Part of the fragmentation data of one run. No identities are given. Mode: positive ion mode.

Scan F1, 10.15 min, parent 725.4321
+++ (over 30%) at m/z 198.975, 537.486, 551.501, 552.504, 725.433.
++ (10 to 30%) at m/z 195.088, 216.976, 225.226, 239.238, 313.274, 509.438, 538.489, 539.484, 685.432, 686.431.
+ (up to 10%) at m/z 169.089, 195.005, 211.206, 221.230, 285.238, 287.189, 300.261, 314.279, 409.169, 495.271, 551.312, 552.311, 607.386.

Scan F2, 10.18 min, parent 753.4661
+++ (over 30%) at m/z 198.974, 537.486, 753.467.
++ (10 to 30%) at m/z 95.090, 239.238, 313.271, 538.485, 579.531.
+ (up to 10%) at m/z 97.103, 125.140, 137.093, 216.984, 225.074, 225.224, 229.226, 233.016, 287.194, 299.258, 341.305, 411.217, 415.220, 423.188, 467.242, 475.247, 489.246, 559.380, 565.516, 693.441.

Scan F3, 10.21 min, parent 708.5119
+++ (over 30%) at m/z 495.264, 551.328, 552.330, 607.392, 663.452.
++ (10 to 30%) at m/z 439.202, 496.266, 537.489, 608.395, 664.459.
+ (up to 10%) at m/z 195.004, 225.220, 239.235, 383.140, 440.206, 497.269, 538.485, 551.214, 553.329, 609.397, 665.461.

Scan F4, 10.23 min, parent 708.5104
+++ (over 30%) at m/z 495.263, 496.268, 551.327, 552.330, 607.389, 608.392, 663.453.
++ (10 to 30%) at m/z 439.201, 664.457.
+ (up to 10%) at m/z 383.139, 440.206, 496.183, 497.269, 537.485, 538.487, 553.333, 609.397, 665.467.

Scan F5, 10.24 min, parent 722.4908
+++ (over 30%) at m/z 495.263, 551.326, 607.390, 685.434.
++ (10 to 30%) at m/z 439.200, 496.269, 552.329, 608.394, 663.452, 664.457.
+ (up to 10%) at m/z 383.137, 440.206, 497.271, 551.502, 552.505, 553.333, 609.394, 665.463, 686.440, 703.451.

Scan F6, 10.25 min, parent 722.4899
+++ (over 30%) at m/z 495.263, 551.327, 552.329, 607.390, 663.454, 685.435.
++ (10 to 30%) at m/z 439.200, 496.267, 608.393, 664.457.
+ (up to 10%) at m/z 383.139, 440.206, 497.271, 551.503, 553.334, 609.395, 665.460, 686.442.

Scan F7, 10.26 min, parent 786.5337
+++ (over 30%) at m/z 124.089.
++ (10 to 30%) at m/z 123.095, 125.086, 495.263, 551.328, 607.386, 663.453.
+ (up to 10%) at m/z 122.096, 126.089, 439.197, 496.270, 497.273, 552.331, 553.334, 608.392, 609.401, 664.458, 665.468.

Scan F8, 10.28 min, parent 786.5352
+++ (over 30%) at m/z 124.089.
++ (10 to 30%) at m/z 125.084, 495.266, 551.326, 607.391.
+ (up to 10%) at m/z 122.071, 122.098, 123.095, 126.075, 127.089, 439.191, 440.200, 496.273, 497.270, 552.333, 607.324, 608.392, 609.402, 663.450, 664.454, 665.462.

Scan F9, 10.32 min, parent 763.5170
+++ (over 30%) at m/z 101.075, 195.002.
+ (up to 10%) at m/z 97.080, 98.069, 100.115, 102.096, 102.124, 103.130, 158.874, 195.105, 198.977, 204.960, 216.990, 301.269, 483.294, 511.246, 552.335, 563.459, 565.443, 565.528, 566.521, 567.498, 579.545, 589.427, 664.248, 664.485, 666.314, 761.521.

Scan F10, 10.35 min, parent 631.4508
+++ (over 30%) at m/z 563.462.
++ (10 to 30%) at m/z 564.471.
+ (up to 10%) at m/z 95.089, 137.052, 179.098, 187.029, 193.094, 201.127, 205.125, 209.117, 217.115, 225.045, 225.104, 275.038, 279.167, 313.049, 329.315, 360.956, 369.237, 553.306, 565.515, 623.017, 629.488, 629.547.

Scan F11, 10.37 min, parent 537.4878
+++ (over 30%) at m/z 282.281.
++ (10 to 30%) at m/z 256.263, 281.292, 283.287, 299.305.
+ (up to 10%) at m/z 95.092, 97.107, 99.086, 109.105, 203.181, 253.032, 254.258, 273.094, 279.122, 284.296, 295.042, 302.977, 303.838, 309.088, 311.295, 318.791, 349.259, 351.127, 354.808, 381.796, 382.792, 444.806, 477.313.

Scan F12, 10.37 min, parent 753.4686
+++ (over 30%) at m/z 198.975.
++ (10 to 30%) at m/z 216.980, 239.238, 313.275, 475.250, 537.481, 538.490, 551.335, 753.458.
+ (up to 10%) at m/z 95.089, 133.107, 176.994, 179.109, 192.995, 199.978, 225.224, 299.249, 300.240, 301.213, 309.140, 337.204, 351.124, 489.233, 497.224, 537.359, 579.535, 580.540, 686.445.

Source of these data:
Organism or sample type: Bacillus subtilis
MS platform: maXis
Strain: EA-CB0015
Genotype: morphotype S
Title: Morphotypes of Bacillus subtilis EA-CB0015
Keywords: Bacillus subtilis, Morphotype B. subtilis
